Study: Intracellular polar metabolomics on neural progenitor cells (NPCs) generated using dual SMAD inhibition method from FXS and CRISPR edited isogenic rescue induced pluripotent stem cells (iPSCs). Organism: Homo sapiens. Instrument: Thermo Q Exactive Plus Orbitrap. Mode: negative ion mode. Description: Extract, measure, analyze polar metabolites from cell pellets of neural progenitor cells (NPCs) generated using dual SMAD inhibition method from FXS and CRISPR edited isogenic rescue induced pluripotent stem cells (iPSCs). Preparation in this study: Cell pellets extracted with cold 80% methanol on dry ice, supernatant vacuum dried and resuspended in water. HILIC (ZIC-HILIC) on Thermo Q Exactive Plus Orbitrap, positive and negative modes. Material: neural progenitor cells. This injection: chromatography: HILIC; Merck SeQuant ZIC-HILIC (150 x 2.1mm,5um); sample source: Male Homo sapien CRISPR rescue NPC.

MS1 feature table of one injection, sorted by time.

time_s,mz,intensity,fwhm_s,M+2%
192,212.057,1.2e5,29,-
192,153.066,1.2e5,78,-
192,219.088,1.2e5,6,-
192,180.077,1.1e5,20,-
192,137.060,1.1e5,10,-
192,193.061,9.2e4,10,-
193,135.970,3.3e5,175,-
193,132.041,1.4e5,33,-
193,121.003,1.4e5,7,-
193,136.998,1.2e5,88,-
193,84.019,1.1e5,14,-
193,165.040,1.1e5,31,-
193,136.014,1.0e5,26,-
193,187.073,9.2e4,7,-
193,175.080,9.2e4,13,-
195,79.956,1.5e5,11,-
195,133.997,1.1e5,37,-
195,111.044,1.1e5,76,-
196,104.024,1.2e5,11,-
196,158.081,1.1e5,19,-
196,153.055,9.8e4,17,-
197,134.041,3.2e5,16,-
197,176.082,1.4e5,26,-
197,357.062,1.2e5,20,-
199,134.051,3.3e5,33,-
199,195.905,1.4e5,97,-
199,193.050,9.3e4,7,-
200,176.038,5.9e5,21,-
200,134.036,4.5e5,4,-
200,174.022,4.4e5,88,-
200,180.033,3.0e5,130,-
200,134.031,1.1e5,6,-
202,135.055,2.9e5,6,-
202,124.990,2.3e5,13,-
202,96.959,8.6e4,10,-
203,129.031,8.3e5,24,-
203,169.051,2.8e5,6,-
203,199.073,1.8e5,11,-
203,182.046,1.7e5,4,-
203,230.068,1.5e5,11,-
